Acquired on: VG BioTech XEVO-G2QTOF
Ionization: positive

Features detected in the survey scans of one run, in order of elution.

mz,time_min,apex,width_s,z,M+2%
421.154,3.51,7.3e2,1,-,-
339.109,3.51,2.2e3,3,-,-
233.085,3.51,1.6e3,3,-,-
177.056,3.52,1.1e3,4,-,-
508.132,3.52,7.2e2,1,-,-
158.003,3.54,7.1e2,3,-,-
197.118,3.54,1.0e3,2,-,-
110.021,3.54,6.5e2,1,-,-
219.176,3.54,7.0e2,3,-,-
626.302,3.55,7.9e2,3,-,-
594.142,3.55,7.2e2,2,-,-
201.164,3.56,6.7e2,3,-,-
508.127,3.56,1.6e3,2,-,-
337.092,3.56,1.6e3,3,-,-
177.058,3.57,6.6e2,1,-,-
464.183,3.58,6.6e2,1,-,-
153.055,3.58,2.1e3,3,1,-
237.188,3.58,8.2e2,4,-,-
295.104,3.59,1.6e3,3,1,-
464.178,3.59,8.8e2,2,-,-
435.221,3.60,6.8e2,2,-,-
191.108,3.61,9.0e2,2,-,-
492.208,3.61,1.2e3,3,-,-
513.135,3.62,9.4e2,2,-,-
130.967,3.62,7.1e2,7,-,-
158.962,3.62,1.6e3,18,-,-
688.262,3.64,1.2e3,3,-,-
706.272,3.64,1.4e3,2,-,-
219.176,3.64,2.0e3,3,1,-
381.231,3.64,6.3e2,3,-,-
734.318,3.67,8.8e2,2,-,-
224.165,3.68,9.5e2,3,-,-
706.274,3.69,6.4e2,1,-,-
456.146,3.69,6.4e2,1,-,-
177.055,3.69,2.4e3,4,-,-
457.137,3.69,8.1e2,1,-,-
503.186,3.69,7.7e2,1,-,-
471.098,3.70,7.1e2,1,-,-
477.302,3.70,9.0e2,1,-,-
503.191,3.71,9.2e2,2,-,-
241.072,3.71,6.6e2,2,-,-
255.125,3.71,6.4e2,1,-,-
285.135,3.71,1.2e3,3,-,-
135.117,3.71,6.7e2,2,-,-
265.095,3.71,7.3e2,1,-,-
172.097,3.71,6.8e2,1,-,-
470.087,3.71,2.0e3,3,1,-
456.135,3.71,1.8e3,3,-,-
105.070,3.71,8.1e2,2,-,-
228.066,3.72,6.2e2,2,-,-
519.201,3.72,7.8e2,3,-,-
537.206,3.72,6.7e2,1,-,-
471.100,3.72,6.6e2,1,-,-
163.041,3.72,8.6e2,3,-,-
537.211,3.73,6.4e2,2,-,-
543.228,3.73,1.5e3,3,-,-
471.093,3.73,6.6e2,1,-,-
209.046,3.73,6.3e2,3,-,-
383.100,3.73,1.1e3,3,-,-
202.123,3.73,7.4e2,2,-,-
625.383,3.74,1.1e3,2,1,-
383.093,3.74,1.0e3,3,-,-
288.162,3.74,8.6e2,2,-,-
209.118,3.75,1.5e3,4,-,-
241.109,3.76,6.2e2,2,-,-
449.107,3.76,1.2e3,2,-,-
423.150,3.76,6.4e2,2,-,-
806.392,3.76,8.1e2,1,-,-
417.174,3.76,1.8e3,2,-,-
816.833,3.76,1.6e3,1,-,-
117.071,3.76,1.4e3,3,1,-
223.098,3.76,1.2e3,4,-,-
827.320,3.76,8.2e2,2,-,-
195.103,3.77,1.8e3,3,-,-
620.746,3.77,1.3e3,3,2,-
205.088,3.77,9.4e2,3,-,-
177.092,3.77,8.8e2,3,-,-
414.167,3.77,7.5e2,2,-,-
817.838,3.77,1.4e3,3,1,15
815.831,3.77,1.0e3,3,-,-
528.237,3.77,1.7e3,3,1,-
1210.512,3.77,1.1e3,1,-,-
843.291,3.77,9.4e2,3,-,-
163.078,3.77,7.2e2,3,-,-
73.030,3.77,6.7e2,3,-,-
921.409,3.77,1.4e3,1,-,-
1015.434,3.77,6.4e2,3,-,-
217.073,3.77,1.4e3,4,-,-
808.349,3.77,1.2e3,2,1,-
227.128,3.77,1.0e3,3,-,-
559.190,3.77,8.5e2,2,-,-
503.093,3.77,7.2e2,4,-,-
491.213,3.77,6.6e2,3,1,-
806.402,3.77,1.7e3,2,-,-
657.333,3.77,9.3e2,3,-,-
557.246,3.78,2.3e3,3,1,-
1013.924,3.78,1.6e3,2,1,-
818.338,3.78,1.3e3,2,-,-
1012.928,3.78,1.2e3,2,-,-
1211.016,3.78,1.0e3,2,-,-
657.346,3.78,8.5e2,1,-,-
1237.476,3.78,7.1e2,1,-,-
816.838,3.78,2.2e3,3,2,-
921.418,3.78,1.9e3,3,-,-
435.150,3.78,1.7e3,4,-,-
391.126,3.78,1.2e3,2,-,-
264.154,3.78,1.2e3,2,1,-
528.249,3.78,8.0e2,1,-,-
821.332,3.78,7.8e2,2,-,-
169.049,3.78,6.6e2,1,-,-
659.275,3.78,2.2e3,2,1,-
223.061,3.78,2.0e3,3,-,-
245.140,3.78,1.7e3,3,-,-
359.172,3.78,1.1e3,2,-,-
197.117,3.78,9.9e2,1,-,-
621.238,3.78,9.7e2,1,-,-
109.029,3.78,6.2e2,2,-,-
174.077,3.78,2.2e3,3,-,-
1013.424,3.78,2.0e3,3,-,-
224.164,3.78,1.1e3,1,-,-
157.050,3.78,8.5e2,2,-,-
1210.015,3.78,8.4e2,3,-,-
1014.410,3.78,8.1e2,2,1,-
1211.511,3.78,7.3e2,2,1,-
205.085,3.78,6.4e2,1,-,-
842.287,3.78,2.3e3,4,-,-
619.746,3.78,2.1e3,4,-,-
215.129,3.78,1.2e3,3,-,-
559.179,3.78,6.7e2,1,-,-
277.093,3.79,2.3e3,3,-,-
690.291,3.79,1.6e3,3,-,-
325.115,3.79,1.2e3,3,-,-
193.051,3.79,1.1e3,6,-,-
922.418,3.79,8.4e2,3,-,-
339.106,3.79,7.9e2,1,-,-
85.029,3.79,1.9e3,4,-,-
417.175,3.79,1.7e3,2,-,-
501.091,3.79,9.6e2,4,-,-
817.827,3.79,8.3e2,1,-,-
148.049,3.79,7.3e2,2,-,-
169.052,3.79,7.0e2,1,-,-
827.332,3.79,1.4e3,4,-,-
659.286,3.79,1.1e3,1,-,-
1210.519,3.79,1.1e3,1,-,-
1236.464,3.79,1.0e3,2,1,-
603.273,3.79,7.9e2,4,2,-
414.168,3.79,8.1e2,1,-,-
1212.020,3.79,6.8e2,3,-,-
808.856,3.79,9.3e2,3,-,-
359.177,3.79,7.2e2,1,-,-
1014.427,3.80,1.2e3,3,-,-
1237.478,3.80,6.9e2,1,-,-
816.858,3.80,8.3e2,1,-,-
264.151,3.80,7.3e2,1,-,-
457.145,3.80,6.8e2,1,-,-
1013.935,3.80,1.3e3,1,-,-
438.234,3.80,8.6e2,1,-,-
813.341,3.80,7.0e2,1,-,-
449.110,3.80,1.3e3,4,-,-
843.302,3.80,8.0e2,2,-,-
806.419,3.80,6.3e2,1,-,-
543.224,3.81,6.6e2,4,-,-
219.176,3.81,1.7e3,3,1,-
381.227,3.81,1.0e3,2,-,-
245.137,3.81,7.3e2,2,-,-
808.841,3.81,6.5e2,1,-,-
203.180,3.81,6.2e2,2,-,-
790.380,3.81,7.2e2,1,-,-
422.151,3.81,6.8e2,3,-,-
201.165,3.82,1.6e3,3,-,-
277.088,3.82,8.4e2,1,-,-
417.169,3.82,8.5e2,1,-,-
339.109,3.82,1.4e3,4,-,-
130.968,3.83,6.2e2,1,-,-
225.169,3.84,9.2e2,3,-,-
167.108,3.84,7.4e2,3,-,-
207.103,3.84,6.9e2,2,-,-
163.039,3.85,7.2e2,2,-,-
500.270,3.85,7.4e2,1,-,-
189.090,3.86,7.1e2,1,-,-
371.147,3.86,2.1e3,2,-,-
107.086,3.86,1.4e3,3,-,-
378.249,3.86,7.4e2,2,-,-
607.281,3.87,6.2e2,1,-,-
189.091,3.87,9.0e2,4,-,-
606.272,3.88,1.6e3,3,-,-
625.380,3.88,9.6e2,2,1,-
327.091,3.88,2.1e3,5,-,-
500.277,3.88,1.1e3,1,-,-
463.334,3.88,6.5e2,1,-,-
309.081,3.88,1.8e3,5,1,-
207.102,3.88,8.7e2,3,1,-
422.207,3.88,8.2e2,1,-,-
500.274,3.89,8.6e2,1,-,-
625.290,3.89,6.7e2,3,-,-
219.174,3.89,8.3e2,3,-,-
467.231,3.89,1.6e3,2,-,-
583.221,3.89,1.4e3,3,-,-
417.178,3.89,6.4e2,1,-,-
624.282,3.90,1.2e3,1,1,-
1018.452,3.90,7.4e2,2,-,-
467.225,3.90,1.3e3,2,-,-
434.152,3.90,1.1e3,1,-,-
1018.466,3.90,9.6e2,2,1,-
265.094,3.91,9.9e2,1,1,-
321.147,3.91,6.9e2,1,-,-
305.053,3.91,6.9e2,1,-,-
296.106,3.91,6.8e2,2,-,-
689.293,3.91,6.2e2,1,-,-
413.221,3.91,1.8e3,3,-,-
583.230,3.91,1.2e3,1,-,-
842.279,3.91,7.2e2,1,1,-
527.231,3.91,6.7e2,1,-,-
259.082,3.91,2.2e3,3,1,-
315.143,3.91,1.7e3,4,-,-
127.039,3.91,1.2e3,3,1,-
145.050,3.91,1.7e3,3,-,-
434.151,3.91,1.6e3,2,-,-
85.029,3.91,1.0e3,3,-,-
417.173,3.91,8.6e2,3,-,-
133.050,3.91,7.9e2,3,-,-
624.290,3.91,7.9e2,1,-,-
115.039,3.91,7.8e2,3,-,-
584.225,3.91,6.3e2,1,-,-
215.129,3.92,1.2e3,3,1,-
827.332,3.92,1.1e3,1,-,-
395.192,3.92,8.9e2,2,-,-
427.145,3.92,8.2e2,3,-,-
241.072,3.92,1.1e3,2,-,-
97.029,3.92,1.0e3,3,-,-
441.252,3.92,9.9e2,2,-,-
223.062,3.92,7.3e2,3,-,-
301.035,3.92,1.2e3,3,1,-
842.290,3.92,7.1e2,1,-,-
163.061,3.92,1.6e3,3,-,-
448.103,3.92,1.6e3,4,-,-
689.283,3.92,8.1e2,1,-,-
182.083,3.92,7.6e2,3,-,-
197.118,3.92,6.9e2,2,-,-
467.116,3.92,6.8e2,1,-,-
619.233,3.92,6.4e2,1,-,-
265.094,3.92,9.1e2,1,-,-
435.148,3.92,9.0e2,3,-,-
467.233,3.93,8.7e2,1,-,-
1020.479,3.93,1.5e3,2,1,24
265.091,3.93,9.6e2,1,-,-
626.302,3.93,1.2e3,3,1,-
527.224,3.93,6.2e2,1,-,-
277.094,3.93,6.2e2,3,-,-
608.289,3.93,2.4e3,3,1,-
1021.475,3.94,7.1e2,1,1,-
626.292,3.95,1.0e3,1,-,-
774.257,3.95,7.8e2,1,-,-
476.193,3.96,1.5e3,3,-,-
110.020,3.97,6.4e2,1,-,-
500.274,3.97,6.6e2,1,-,-
465.106,3.98,1.0e3,1,-,-
252.087,3.99,1.6e3,3,-,-
169.085,3.99,6.8e2,1,-,-
344.151,4.00,2.0e3,3,-,-
252.089,4.00,1.5e3,2,1,-
263.151,4.00,6.9e2,2,-,-
611.151,4.01,1.0e3,1,-,-
358.206,4.02,6.7e2,3,-,-
358.201,4.02,8.0e2,2,-,-
169.086,4.02,6.4e2,0,-,-
375.185,4.02,8.5e2,1,-,-
375.185,4.03,1.1e3,6,1,-
459.309,4.04,6.2e2,1,-,-
463.322,4.05,7.2e2,1,-,-
752.332,4.05,7.2e2,2,1,-
182.191,4.06,7.6e2,6,-,-
111.021,4.06,6.3e2,2,-,-
303.051,4.07,1.7e3,3,-,-
468.231,4.07,1.0e3,2,-,-
465.105,4.07,8.5e2,3,-,-
145.050,4.07,7.1e2,3,-,-
287.203,4.07,1.9e3,2,-,-
950.527,4.07,1.2e3,2,-,-
127.040,4.07,8.0e2,3,-,-
463.328,4.08,1.2e3,3,-,-
414.345,4.08,1.8e3,3,-,-
347.259,4.08,1.7e3,3,-,-
575.392,4.08,1.4e3,3,-,-
592.404,4.08,1.4e3,2,-,-
314.139,4.08,1.1e3,1,-,-
575.404,4.08,8.5e2,1,-,-
574.382,4.08,2.2e3,3,-,-
312.242,4.08,1.5e3,3,-,-
557.384,4.08,1.4e3,1,-,-
755.452,4.08,7.0e2,2,-,-
271.207,4.08,1.8e3,3,-,-
325.115,4.08,1.7e3,3,-,-
593.396,4.08,6.8e2,1,-,-
934.509,4.09,1.7e3,2,1,-
477.198,4.09,1.1e3,2,-,-
824.363,4.09,9.9e2,2,-,-
394.317,4.09,1.3e3,1,-,-
376.308,4.09,8.5e2,2,-,-
251.179,4.09,8.4e2,3,-,-
916.498,4.09,1.6e3,3,1,-
412.330,4.09,1.5e3,3,-,-
755.340,4.09,1.1e3,3,1,-
735.428,4.09,9.2e2,2,-,-
1400.251,4.09,8.3e2,1,2,-
225.114,4.09,6.3e2,1,-,-
771.457,4.09,1.3e3,3,1,-
557.378,4.09,1.3e3,3,1,-
971.460,4.09,8.9e2,4,1,-
226.184,4.09,8.8e2,1,-,-
754.331,4.09,8.1e2,2,-,-
951.531,4.09,6.6e2,2,-,-
491.302,4.09,6.5e2,2,-,-
593.389,4.09,6.4e2,1,-,-
123.117,4.09,1.7e3,3,-,-
450.112,4.09,1.7e3,2,-,-
253.196,4.09,1.4e3,3,1,-
755.441,4.09,7.1e2,2,-,-
477.184,4.09,6.4e2,1,-,-
283.243,4.09,6.2e2,2,1,-
450.115,4.10,1.2e3,1,-,-
608.293,4.10,1.1e3,2,-,-
394.323,4.10,1.1e3,1,-,-
293.227,4.10,9.8e2,3,-,-
537.358,4.10,8.7e2,4,-,-
269.191,4.10,6.3e2,3,-,-
314.140,4.10,1.2e3,6,-,-
394.315,4.10,8.0e2,1,-,-
226.181,4.10,7.4e2,2,-,-
288.057,4.10,1.1e3,1,-,-
592.373,4.10,6.5e2,1,-,-
753.327,4.11,1.4e3,2,-,-
237.183,4.11,7.1e2,1,-,-
463.322,4.11,7.0e2,1,-,-
358.205,4.12,7.8e2,3,-,-
608.285,4.13,1.1e3,1,-,-
450.118,4.13,7.2e2,2,-,-
590.285,4.13,8.4e2,4,-,-
592.299,4.13,6.7e2,1,-,-
201.165,4.14,1.7e3,5,-,-
468.231,4.14,7.0e2,3,-,-
203.181,4.14,1.3e3,4,-,-
592.292,4.14,6.9e2,1,-,-
237.186,4.14,8.2e2,4,-,-
609.292,4.14,6.3e2,3,-,-
467.229,4.15,1.9e3,3,-,-
608.299,4.15,1.4e3,3,-,-
314.143,4.15,1.1e3,1,-,-
608.278,4.15,1.1e3,3,-,-
175.148,4.15,7.4e2,3,-,-
219.175,4.16,1.3e3,6,-,-
606.274,4.16,1.3e3,4,1,-
624.282,4.16,1.4e3,3,-,-
633.122,4.19,6.3e2,3,-,-
433.114,4.19,2.3e3,3,1,-
459.302,4.20,1.7e3,2,-,-
451.116,4.20,1.5e3,5,-,-
621.352,4.20,2.0e3,2,-,-
638.377,4.20,6.6e2,1,-,-
666.400,4.20,8.1e2,2,-,-
506.199,4.20,7.2e2,3,-,-
565.209,4.21,8.8e2,4,-,-
638.373,4.21,8.3e2,1,1,-
158.966,4.21,6.6e2,1,-,-
459.297,4.22,1.7e3,2,-,-
463.328,4.22,1.5e3,2,1,7
433.111,4.22,1.1e3,1,-,-
659.304,4.22,8.4e2,2,1,-
235.174,4.22,6.8e2,1,-,-
201.165,4.22,7.5e2,5,-,-
436.173,4.23,9.2e2,1,-,-
621.354,4.23,1.2e3,1,1,-
397.207,4.23,1.1e3,1,-,-
427.149,4.23,8.7e2,2,-,-
529.245,4.23,7.6e2,2,-,-
846.319,4.24,6.2e2,2,-,-
145.050,4.24,2.2e3,2,-,-
436.168,4.24,1.2e3,1,-,-
97.029,4.24,1.1e3,2,-,-
397.213,4.24,1.1e3,0,-,-
451.130,4.24,9.8e2,1,-,-
133.050,4.24,8.2e2,2,-,-
85.029,4.24,7.1e2,2,-,-
265.167,4.24,1.3e3,2,-,-
177.055,4.24,7.6e2,3,-,-
625.178,4.24,7.5e2,1,-,-
115.040,4.24,6.9e2,1,-,-
163.061,4.24,1.5e3,3,-,-
623.273,4.24,7.5e2,2,2,-
529.254,4.24,7.3e2,1,-,-
259.082,4.24,1.8e3,2,-,-
622.264,4.24,9.1e2,1,-,-
174.078,4.24,6.3e2,2,-,-
127.040,4.25,1.2e3,3,-,-
133.050,4.25,6.4e2,1,-,-
622.273,4.25,8.0e2,2,-,-
814.296,4.26,9.1e2,1,1,-
312.119,4.26,6.8e2,1,-,-
423.286,4.26,7.5e2,1,-,-
457.284,4.26,6.9e2,1,-,-
